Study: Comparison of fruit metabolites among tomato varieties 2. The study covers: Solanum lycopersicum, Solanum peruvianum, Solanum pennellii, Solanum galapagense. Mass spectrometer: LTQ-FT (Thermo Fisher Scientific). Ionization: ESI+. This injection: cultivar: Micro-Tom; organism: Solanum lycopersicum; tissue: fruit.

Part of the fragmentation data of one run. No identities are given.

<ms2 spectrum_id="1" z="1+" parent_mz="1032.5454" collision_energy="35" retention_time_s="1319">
<mz>378.440 396.392 414.387 558.331 576.383 708.387 738.417 852.577 870.573 882.359 900.487 1014.438 1015.484</mz>
<height>44 57 110 44 120 14 13 19 53 21 97 999 13</height>
</ms2>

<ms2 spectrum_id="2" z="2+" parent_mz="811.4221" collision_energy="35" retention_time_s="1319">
<mz>666.234 680.259 680.954 722.777 736.888 737.870 788.289 789.036 793.719 1066.490 1164.484 1165.514 1166.640 1222.519</mz>
<height>91 340 119 91 999 48 100 69 82 51 66 141 54 62</height>
</ms2>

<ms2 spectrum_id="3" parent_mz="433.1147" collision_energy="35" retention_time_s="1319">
<mz>271.071 312.216 344.139</mz>
<height>999 13 32</height>
</ms2>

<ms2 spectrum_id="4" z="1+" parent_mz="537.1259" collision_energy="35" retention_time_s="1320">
<mz>153.036 179.146 195.163 289.064 313.139 331.071 355.083 379.077 383.135 397.152 401.071 482.975 501.086 518.977</mz>
<height>16 21 33 999 75 103 65 12 28 96 11 14 114 192</height>
</ms2>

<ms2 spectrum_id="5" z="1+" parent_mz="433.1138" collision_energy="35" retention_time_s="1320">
<mz>271.127 344.190</mz>
<height>999 14</height>
</ms2>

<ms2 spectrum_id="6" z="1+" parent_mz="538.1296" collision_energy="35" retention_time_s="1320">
<mz>195.059 289.099 290.119 313.170 314.224 331.079 332.125 355.182 356.179 398.145 501.077 502.159 519.156 520.068</mz>
<height>42 917 999 66 106 100 143 39 70 107 39 187 112 323</height>
</ms2>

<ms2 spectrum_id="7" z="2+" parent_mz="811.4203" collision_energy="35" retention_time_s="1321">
<mz>666.207 680.283 681.060 722.981 727.979 736.751 737.510 788.549 793.711 1066.357 1164.480 1165.462 1166.551 1222.515</mz>
<height>122 508 113 164 58 999 362 191 150 53 71 203 66 96</height>
</ms2>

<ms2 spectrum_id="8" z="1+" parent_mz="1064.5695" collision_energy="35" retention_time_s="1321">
<mz>380.382 398.443 416.402 560.504 578.482 884.418 902.538 1046.455 1047.354</mz>
<height>16 42 64 22 55 14 72 999 32</height>
</ms2>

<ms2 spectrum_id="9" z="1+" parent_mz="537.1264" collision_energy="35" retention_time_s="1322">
<mz>153.000 179.155 195.117 289.056 313.096 331.124 355.145 383.112 397.110 400.994 483.107 500.991 519.047</mz>
<height>15 22 35 999 70 132 60 37 83 15 11 100 198</height>
</ms2>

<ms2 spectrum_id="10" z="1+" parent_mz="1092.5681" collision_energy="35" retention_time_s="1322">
<mz>414.441 576.456 1003.366 1014.562 1032.412 1074.507</mz>
<height>17 10 13 20 999 88</height>
</ms2>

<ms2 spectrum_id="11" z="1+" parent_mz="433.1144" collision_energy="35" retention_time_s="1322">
<mz>271.082</mz>
<height>999</height>
</ms2>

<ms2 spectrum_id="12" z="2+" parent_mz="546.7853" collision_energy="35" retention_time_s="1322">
<mz>404.984 472.243 483.929 491.340 497.955 525.132 528.285 533.363 534.285 571.295 583.060 642.293 643.387 736.418</mz>
<height>431 502 359 296 999 366 334 851 289 294 428 668 321 731</height>
</ms2>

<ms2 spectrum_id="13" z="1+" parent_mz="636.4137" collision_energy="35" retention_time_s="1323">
<mz>435.175 547.245 576.390 618.431</mz>
<height>31 97 999 45</height>
</ms2>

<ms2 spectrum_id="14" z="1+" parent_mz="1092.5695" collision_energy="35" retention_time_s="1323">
<mz>385.301 414.411 576.528 1003.390 1014.570 1032.446 1074.424</mz>
<height>14 11 12 13 23 999 85</height>
</ms2>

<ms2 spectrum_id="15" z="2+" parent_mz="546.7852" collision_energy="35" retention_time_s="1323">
<mz>404.775 472.245 483.899 489.459 497.986 528.213 533.393 534.375 571.247 582.813 642.306 680.138 736.605 767.413</mz>
<height>377 579 376 482 834 381 848 552 367 717 679 396 999 356</height>
</ms2>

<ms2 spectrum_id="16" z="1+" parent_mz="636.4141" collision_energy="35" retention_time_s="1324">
<mz>255.185 435.180 547.225 558.435 576.402 618.413</mz>
<height>11 30 100 11 999 42</height>
</ms2>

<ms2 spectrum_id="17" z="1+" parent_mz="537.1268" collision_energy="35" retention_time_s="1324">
<mz>153.104 179.139 195.093 289.091 313.179 331.138 355.149 364.996 383.061 397.096 401.071 482.986 501.011 519.073</mz>
<height>13 18 30 999 78 123 56 11 35 90 16 16 124 230</height>
</ms2>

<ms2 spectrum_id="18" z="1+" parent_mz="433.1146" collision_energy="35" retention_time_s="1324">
<mz>271.086 274.322 344.260 383.270 387.336 388.075 389.223 414.405 415.309</mz>
<height>999 86 19 10 10 12 15 40 39</height>
</ms2>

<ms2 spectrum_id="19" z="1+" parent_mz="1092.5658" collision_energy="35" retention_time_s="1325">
<mz>414.352 576.413 1003.350 1014.532 1032.455 1074.427</mz>
<height>19 11 16 17 999 93</height>
</ms2>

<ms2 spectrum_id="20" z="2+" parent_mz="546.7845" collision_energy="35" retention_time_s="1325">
<mz>404.667 472.209 497.754 498.517 528.333 533.135 533.982 534.850 571.256 583.011 642.224 643.474 736.658 767.325</mz>
<height>543 579 999 879 970 676 934 781 528 913 774 553 814 797</height>
</ms2>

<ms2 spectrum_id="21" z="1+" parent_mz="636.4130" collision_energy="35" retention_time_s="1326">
<mz>255.195 435.172 547.293 576.404 618.370</mz>
<height>16 28 86 999 49</height>
</ms2>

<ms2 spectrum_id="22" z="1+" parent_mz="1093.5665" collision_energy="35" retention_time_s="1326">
<mz>1004.239 1015.562 1033.428 1075.494</mz>
<height>15 17 999 81</height>
</ms2>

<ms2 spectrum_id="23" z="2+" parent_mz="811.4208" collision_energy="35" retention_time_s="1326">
<mz>666.313 680.324 722.978 728.189 736.337 737.009 788.405 793.268 794.033 1066.470 1164.571 1165.629 1166.601 1222.551</mz>
<height>122 597 161 66 140 999 225 46 60 76 94 163 54 50</height>
</ms2>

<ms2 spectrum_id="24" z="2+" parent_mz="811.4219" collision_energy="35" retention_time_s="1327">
<mz>666.412 680.282 680.886 722.799 736.805 737.469 788.514 793.311 794.090 1066.403 1164.507 1165.487 1166.470 1222.594</mz>
<height>203 522 155 145 999 400 238 68 73 70 70 201 73 72</height>
</ms2>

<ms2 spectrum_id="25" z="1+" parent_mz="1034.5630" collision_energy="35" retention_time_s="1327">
<mz>380.315 398.381 416.372 560.358 578.369 740.373 854.455 872.418 884.481 902.517 1016.489 1017.374</mz>
<height>15 47 70 22 50 10 11 32 24 115 999 20</height>
</ms2>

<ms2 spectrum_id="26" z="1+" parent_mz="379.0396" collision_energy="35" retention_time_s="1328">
<mz>309.979 310.966</mz>
<height>296 999</height>
</ms2>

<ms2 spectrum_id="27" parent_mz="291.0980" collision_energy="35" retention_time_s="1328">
<mz>159.146 174.114 188.093 205.200 229.183 245.104 247.149 255.160 273.029</mz>
<height>18 17 48 12 27 272 52 10 999</height>
</ms2>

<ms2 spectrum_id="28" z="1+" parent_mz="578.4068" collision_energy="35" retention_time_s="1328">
<mz>255.179 273.246 398.445 435.226 549.411 560.411 561.485</mz>
<height>131 20 11 10 14 999 50</height>
</ms2>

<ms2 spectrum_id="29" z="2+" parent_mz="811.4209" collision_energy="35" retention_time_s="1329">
<mz>666.534 680.275 681.015 722.923 728.113 736.947 788.328 789.071 793.546 1066.534 1164.497 1165.510 1166.546 1222.529</mz>
<height>96 351 118 112 51 999 125 76 71 65 52 157 47 64</height>
</ms2>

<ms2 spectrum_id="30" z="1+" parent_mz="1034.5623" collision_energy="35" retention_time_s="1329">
<mz>398.355 416.397 560.409 578.492 740.517 872.412 884.598 902.500 1016.476 1017.473</mz>
<height>39 65 18 46 11 21 11 77 999 17</height>
</ms2>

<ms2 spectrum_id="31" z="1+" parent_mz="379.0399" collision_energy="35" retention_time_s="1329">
<mz>310.003 310.979</mz>
<height>306 999</height>
</ms2>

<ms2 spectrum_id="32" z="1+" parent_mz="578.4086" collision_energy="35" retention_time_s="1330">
<mz>255.165 273.310 560.415 561.417</mz>
<height>143 16 999 47</height>
</ms2>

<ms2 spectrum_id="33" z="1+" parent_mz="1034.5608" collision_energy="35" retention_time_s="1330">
<mz>380.410 398.453 416.328 560.476 578.452 872.566 884.499 902.481 1016.521 1017.537</mz>
<height>20 35 63 20 41 29 11 63 999 25</height>
</ms2>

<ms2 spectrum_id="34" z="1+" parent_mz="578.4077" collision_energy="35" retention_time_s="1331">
<mz>255.283 273.334 560.393 561.507</mz>
<height>122 26 999 25</height>
</ms2>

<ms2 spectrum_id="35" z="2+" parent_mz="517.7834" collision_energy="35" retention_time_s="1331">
<mz>359.099 363.193 398.961 403.948 427.394 434.798 436.224 437.200 452.663 472.014 473.235 498.868 499.728 500.383</mz>
<height>283 353 436 281 415 294 262 349 253 293 543 805 436 999</height>
</ms2>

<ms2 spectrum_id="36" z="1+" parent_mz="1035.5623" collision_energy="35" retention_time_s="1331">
<mz>416.375 417.444 561.349 578.499 579.523 873.611 885.155 903.542 1017.522 1018.547</mz>
<height>40 37 11 22 25 17 11 41 999 17</height>
</ms2>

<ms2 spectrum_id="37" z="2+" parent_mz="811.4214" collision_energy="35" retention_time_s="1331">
<mz>666.370 680.274 681.000 722.826 723.542 736.791 737.495 788.485 793.540 1066.486 1164.395 1165.506 1166.534 1222.555</mz>
<height>173 563 161 161 60 999 352 222 119 98 78 210 59 95</height>
</ms2>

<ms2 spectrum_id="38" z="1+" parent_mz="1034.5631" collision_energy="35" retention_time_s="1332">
<mz>398.406 416.432 560.451 578.529 872.581 884.448 902.535 1016.474 1017.417</mz>
<height>34 61 18 50 29 10 49 999 21</height>
</ms2>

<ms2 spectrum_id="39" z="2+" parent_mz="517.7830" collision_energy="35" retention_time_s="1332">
<mz>213.269 258.237 269.230 288.147 354.174 355.167 356.783 373.246 384.355 401.842 473.326 481.422 500.337 502.397</mz>
<height>306 505 276 233 314 454 390 459 641 251 999 340 783 752</height>
</ms2>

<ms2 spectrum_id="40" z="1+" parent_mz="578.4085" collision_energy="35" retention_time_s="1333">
<mz>255.237 273.283 560.412 561.375</mz>
<height>144 19 999 42</height>
</ms2>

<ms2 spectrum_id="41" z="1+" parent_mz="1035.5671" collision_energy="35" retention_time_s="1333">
<mz>398.343 399.457 416.347 561.407 578.393 579.456 873.495 885.541 902.655 903.506 1017.491 1018.561</mz>
<height>26 20 36 16 16 21 15 10 11 56 999 15</height>
</ms2>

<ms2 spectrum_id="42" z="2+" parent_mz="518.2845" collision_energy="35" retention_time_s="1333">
<mz>324.201 329.542 341.223 356.457 370.760 377.648 416.852 444.981 488.381 494.884 500.345 501.329 503.385 695.207</mz>
<height>434 499 999 624 745 474 512 500 442 585 618 539 470 729</height>
</ms2>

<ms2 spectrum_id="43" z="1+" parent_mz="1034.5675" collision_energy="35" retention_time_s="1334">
<mz>380.391 398.360 416.470 560.445 578.415 740.402 872.465 902.460 1016.462 1017.435</mz>
<height>14 41 62 15 50 11 19 48 999 27</height>
</ms2>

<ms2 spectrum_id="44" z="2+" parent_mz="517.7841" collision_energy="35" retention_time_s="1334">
<mz>211.619 217.143 229.332 234.097 354.250 355.018 415.047 428.166 471.594 473.044 480.783 499.273 500.160 814.564</mz>
<height>167 242 164 330 336 999 188 335 320 584 196 260 622 428</height>
</ms2>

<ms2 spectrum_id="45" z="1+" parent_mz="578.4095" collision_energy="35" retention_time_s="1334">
<mz>255.205 273.272 435.143 560.433 561.405</mz>
<height>142 12 11 999 51</height>
</ms2>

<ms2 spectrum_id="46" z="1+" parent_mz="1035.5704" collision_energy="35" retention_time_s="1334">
<mz>398.374 399.452 416.337 417.358 578.479 579.497 873.513 903.434 1017.439 1018.436</mz>
<height>20 28 27 37 10 48 22 51 999 13</height>
</ms2>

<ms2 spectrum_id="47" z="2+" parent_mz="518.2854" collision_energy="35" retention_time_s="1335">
<mz>163.085 184.112 255.502 277.287 282.368 356.122 371.382 372.237 414.527 434.318 437.809 452.131 500.519 652.968</mz>
<height>544 661 842 356 336 681 714 593 592 564 999 757 392 861</height>
</ms2>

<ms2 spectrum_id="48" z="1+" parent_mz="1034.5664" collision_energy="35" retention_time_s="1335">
<mz>398.329 416.403 560.462 578.389 872.518 902.509 1016.525 1017.504</mz>
<height>40 75 23 41 13 72 999 31</height>
</ms2>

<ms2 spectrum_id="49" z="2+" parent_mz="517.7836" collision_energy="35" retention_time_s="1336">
<mz>175.271 177.034 297.354 308.158 318.486 355.201 358.382 427.029 481.208 485.459 489.381 499.173 500.331 617.907</mz>
<height>193 237 201 167 188 999 258 206 554 162 669 394 775 192</height>
</ms2>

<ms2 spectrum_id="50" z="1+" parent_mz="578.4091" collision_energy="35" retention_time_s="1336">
<mz>255.196 273.300 560.442 561.464</mz>
<height>150 14 999 36</height>
</ms2>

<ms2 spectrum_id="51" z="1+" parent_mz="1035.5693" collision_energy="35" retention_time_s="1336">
<mz>381.451 398.470 416.389 417.415 561.534 578.414 579.385 873.421 903.443 1017.521 1018.426</mz>
<height>13 21 35 40 12 19 29 17 66 999 23</height>
</ms2>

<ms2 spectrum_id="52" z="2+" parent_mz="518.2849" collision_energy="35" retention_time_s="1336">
<mz>356.167 371.148 374.226 388.964 425.341 436.806 488.297 499.399 500.235 502.414 503.589 508.792 709.972 732.959</mz>
<height>236 999 508 301 149 355 183 352 677 331 183 333 696 498</height>
</ms2>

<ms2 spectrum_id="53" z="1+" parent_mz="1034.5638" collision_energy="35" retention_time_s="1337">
<mz>380.335 416.394 560.497 578.536 740.318 872.508 884.673 902.556 1016.445 1017.519</mz>
<height>16 57 15 43 11 21 15 62 999 22</height>
</ms2>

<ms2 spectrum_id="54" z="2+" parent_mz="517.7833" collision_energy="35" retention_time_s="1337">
<mz>226.352 260.102 308.210 355.102 358.512 371.233 458.751 470.784 471.446 482.540 499.126 500.260 502.312 613.756</mz>
<height>244 247 398 260 504 680 475 350 318 441 284 999 301 534</height>
</ms2>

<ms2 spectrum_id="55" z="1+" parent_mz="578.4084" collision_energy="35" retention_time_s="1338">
<mz>273.315 560.431 561.406</mz>
<height>18 999 44</height>
</ms2>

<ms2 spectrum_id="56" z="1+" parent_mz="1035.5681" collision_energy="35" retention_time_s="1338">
<mz>398.445 399.425 416.336 417.461 578.557 579.519 873.300 902.831 903.542 1017.487 1018.343</mz>
<height>16 33 34 41 21 32 23 11 37 999 14</height>
</ms2>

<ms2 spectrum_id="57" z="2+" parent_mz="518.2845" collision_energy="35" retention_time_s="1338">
<mz>179.069 184.186 270.288 308.268 371.260 389.157 415.114 458.418 459.203 473.114 496.982 500.052 501.159 578.468</mz>
<height>186 178 173 334 630 214 169 489 504 238 362 999 371 180</height>
</ms2>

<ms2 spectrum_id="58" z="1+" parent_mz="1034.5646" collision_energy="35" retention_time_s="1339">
<mz>380.353 398.465 416.423 560.425 578.413 872.489 902.481 1016.423 1017.525</mz>
<height>16 38 69 11 44 24 54 999 25</height>
</ms2>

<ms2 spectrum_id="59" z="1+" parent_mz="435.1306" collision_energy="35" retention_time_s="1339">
<mz>273.108</mz>
<height>999</height>
</ms2>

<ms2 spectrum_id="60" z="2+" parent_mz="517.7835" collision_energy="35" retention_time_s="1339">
<mz>308.209 356.275 371.235 388.281 390.968 419.252 435.995 440.964 457.202 459.036 499.137 500.282 501.263 508.206</mz>
<height>196 192 267 140 168 98 242 162 89 561 999 576 130 124</height>
</ms2>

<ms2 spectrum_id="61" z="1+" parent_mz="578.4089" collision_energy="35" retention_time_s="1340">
<mz>255.215 273.234 560.393 561.406</mz>
<height>136 19 999 31</height>
</ms2>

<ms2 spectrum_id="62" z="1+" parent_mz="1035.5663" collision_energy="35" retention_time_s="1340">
<mz>398.459 399.437 416.368 417.399 561.461 578.463 579.456 873.544 903.562 1017.515 1018.610</mz>
<height>16 23 30 46 15 15 32 27 62 999 19</height>
</ms2>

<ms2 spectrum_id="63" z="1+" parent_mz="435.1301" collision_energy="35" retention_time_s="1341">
<mz>273.086</mz>
<height>999</height>
</ms2>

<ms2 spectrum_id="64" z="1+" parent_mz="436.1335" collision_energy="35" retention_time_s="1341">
<mz>273.099 274.186 418.099</mz>
<height>392 999 19</height>
</ms2>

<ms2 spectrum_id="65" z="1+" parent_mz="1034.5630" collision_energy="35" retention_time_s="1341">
<mz>398.306 416.379 560.416 578.543 872.513 884.545 902.428 1016.502 1017.588</mz>
<height>32 70 19 48 27 13 59 999 21</height>
</ms2>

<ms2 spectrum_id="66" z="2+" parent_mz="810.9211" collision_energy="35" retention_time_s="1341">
<mz>666.060 680.004 722.570 727.747 736.598 737.514 787.845 788.571 793.184 1065.357 1066.407 1164.497 1165.492 1221.606</mz>
<height>137 482 111 48 999 67 118 95 71 84 39 161 117 59</height>
</ms2>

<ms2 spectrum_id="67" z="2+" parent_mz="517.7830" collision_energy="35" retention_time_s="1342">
<mz>163.119 308.234 355.135 356.240 411.291 429.230 430.564 436.543 445.057 458.977 473.292 499.172 500.363 508.731</mz>
<height>106 142 75 214 66 78 68 214 101 697 98 999 306 80</height>
</ms2>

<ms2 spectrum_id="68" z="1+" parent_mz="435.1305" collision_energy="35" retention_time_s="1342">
<mz>273.078</mz>
<height>999</height>
</ms2>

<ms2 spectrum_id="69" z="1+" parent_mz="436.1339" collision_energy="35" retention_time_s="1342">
<mz>273.149 274.209 418.109</mz>
<height>463 999 17</height>
</ms2>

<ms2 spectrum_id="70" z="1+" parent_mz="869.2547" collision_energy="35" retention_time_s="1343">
<mz>398.452 399.475 454.808 559.355 668.668 701.514 706.434 707.457 721.683 722.618 723.466 780.107 833.210 851.241</mz>
<height>224 164 153 137 153 102 999 452 167 759 335 203 141 279</height>
</ms2>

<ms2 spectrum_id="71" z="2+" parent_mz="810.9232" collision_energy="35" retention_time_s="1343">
<mz>665.842 666.447 680.011 680.965 722.603 727.710 736.549 737.450 788.091 793.590 1065.391 1164.501 1165.483 1221.454</mz>
<height>64 79 563 63 140 58 999 71 163 76 85 167 97 84</height>
</ms2>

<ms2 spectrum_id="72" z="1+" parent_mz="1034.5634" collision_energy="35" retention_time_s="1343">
<mz>380.411 398.444 416.420 560.541 578.400 872.466 902.487 1016.509 1017.542</mz>
<height>12 33 60 17 55 15 50 999 22</height>
</ms2>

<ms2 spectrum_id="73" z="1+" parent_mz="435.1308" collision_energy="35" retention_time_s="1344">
<mz>273.090 417.072</mz>
<height>999 11</height>
</ms2>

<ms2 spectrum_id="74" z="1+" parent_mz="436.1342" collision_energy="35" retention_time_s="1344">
<mz>273.099 274.114</mz>
<height>415 999</height>
</ms2>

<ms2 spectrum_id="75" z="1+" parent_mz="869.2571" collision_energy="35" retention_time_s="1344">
<mz>340.336 380.375 398.416 399.434 705.993 706.601 707.591 722.447 723.406 724.299 736.585 791.823 850.807 851.547</mz>
<height>52 60 710 152 229 780 398 999 491 108 63 77 111 58</height>
</ms2>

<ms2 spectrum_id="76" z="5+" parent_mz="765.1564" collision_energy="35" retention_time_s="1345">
<mz>736.959 899.429 903.034 918.995 920.906 923.497 927.553 928.164 930.677 1161.260 1165.128 1165.948 1193.177 1198.972</mz>
<height>176 402 200 179 264 851 919 999 220 95 235 82 132 284</height>
</ms2>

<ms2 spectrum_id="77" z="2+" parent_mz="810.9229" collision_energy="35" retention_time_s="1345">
<mz>666.032 679.826 680.466 722.403 723.113 736.319 737.059 788.015 793.264 994.377 1065.401 1164.563 1165.536 1221.521</mz>
<height>216 532 395 139 108 999 922 301 188 84 125 282 144 93</height>
</ms2>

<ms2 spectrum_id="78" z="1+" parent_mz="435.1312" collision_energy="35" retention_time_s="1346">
<mz>273.086</mz>
<height>999</height>
</ms2>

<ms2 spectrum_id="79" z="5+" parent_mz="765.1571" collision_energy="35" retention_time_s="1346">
<mz>739.041 742.527 894.810 899.546 903.066 918.820 920.532 923.280 927.914 930.606 1159.199 1165.019 1165.717 1198.917</mz>
<height>55 76 58 150 135 73 73 265 999 81 60 84 64 87</height>
</ms2>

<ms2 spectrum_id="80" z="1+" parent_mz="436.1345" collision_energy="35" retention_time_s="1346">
<mz>273.087 274.091 418.266</mz>
<height>400 999 20</height>
</ms2>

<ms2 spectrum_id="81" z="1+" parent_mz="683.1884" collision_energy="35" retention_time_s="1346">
<mz>195.072 273.179 297.240 315.182 339.114 365.153 381.181 383.018 467.115 485.034 503.119 520.909 544.984 664.879</mz>
<height>40 206 124 251 108 24 171 40 68 193 999 896 34 291</height>
</ms2>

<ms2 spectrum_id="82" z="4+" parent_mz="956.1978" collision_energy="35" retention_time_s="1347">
<mz>916.613 919.251 920.841 923.097 923.739 927.611 928.290 1193.411 1199.245 1203.562 1230.305 1231.091 1236.561 1237.293</mz>
<height>112 67 146 159 261 402 338 97 460 119 98 224 999 816</height>
</ms2>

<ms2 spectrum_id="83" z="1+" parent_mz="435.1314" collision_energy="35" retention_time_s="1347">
<mz>273.068</mz>
<height>999</height>
</ms2>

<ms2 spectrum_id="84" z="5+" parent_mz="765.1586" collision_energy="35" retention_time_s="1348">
<mz>736.754 895.115 899.504 903.061 918.968 920.848 923.282 923.947 927.274 927.926 930.918 1164.860 1165.624 1198.949</mz>
<height>83 125 239 134 88 134 304 106 95 999 128 102 83 146</height>
</ms2>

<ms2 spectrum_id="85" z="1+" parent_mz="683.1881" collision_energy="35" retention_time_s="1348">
<mz>195.114 273.088 297.101 315.033 339.232 365.267 381.066 383.150 485.085 503.120 520.947 545.109 664.564 665.184</mz>
<height>29 214 169 221 81 27 158 76 186 990 999 28 110 206</height>
</ms2>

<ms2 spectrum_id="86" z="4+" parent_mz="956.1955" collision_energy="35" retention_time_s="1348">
<mz>919.406 920.653 923.525 927.801 1187.918 1193.094 1198.854 1199.648 1203.373 1204.207 1230.946 1236.319 1236.964 1240.605</mz>
<height>126 108 296 556 63 107 311 77 73 76 313 697 999 60</height>
</ms2>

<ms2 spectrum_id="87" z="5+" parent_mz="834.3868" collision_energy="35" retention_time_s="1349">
<mz>802.339 805.813 807.675 811.417 977.204 981.142 985.224 985.898 989.103 1005.209 1009.172 1009.792 1013.852 1302.347</mz>
<height>39 59 85 117 37 80 111 74 101 75 126 100 999 51</height>
</ms2>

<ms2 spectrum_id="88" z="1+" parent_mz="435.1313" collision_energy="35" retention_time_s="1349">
<mz>273.079</mz>
<height>999</height>
</ms2>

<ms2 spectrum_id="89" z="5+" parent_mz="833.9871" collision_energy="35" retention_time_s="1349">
<mz>805.814 807.589 811.359 976.732 981.397 985.645 989.018 1005.220 1007.124 1009.463 1013.323 1013.955 1296.859 1302.664</mz>
<height>62 68 182 38 52 177 106 81 56 310 96 999 42 74</height>
</ms2>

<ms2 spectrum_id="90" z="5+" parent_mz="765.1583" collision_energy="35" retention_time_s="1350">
<mz>899.284 900.105 903.010 918.866 920.655 923.233 923.927 927.310 927.963 930.828 1164.839 1165.678 1199.035 1202.448</mz>
<height>247 98 102 158 181 249 233 99 999 140 100 133 96 85</height>
</ms2>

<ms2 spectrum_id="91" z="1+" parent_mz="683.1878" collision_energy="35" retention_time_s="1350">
<mz>195.094 271.098 273.146 297.138 315.209 339.220 381.210 484.974 503.110 520.451 521.145 644.988 664.401 665.075</mz>
<height>45 78 260 119 358 128 110 226 996 365 999 45 46 243</height>
</ms2>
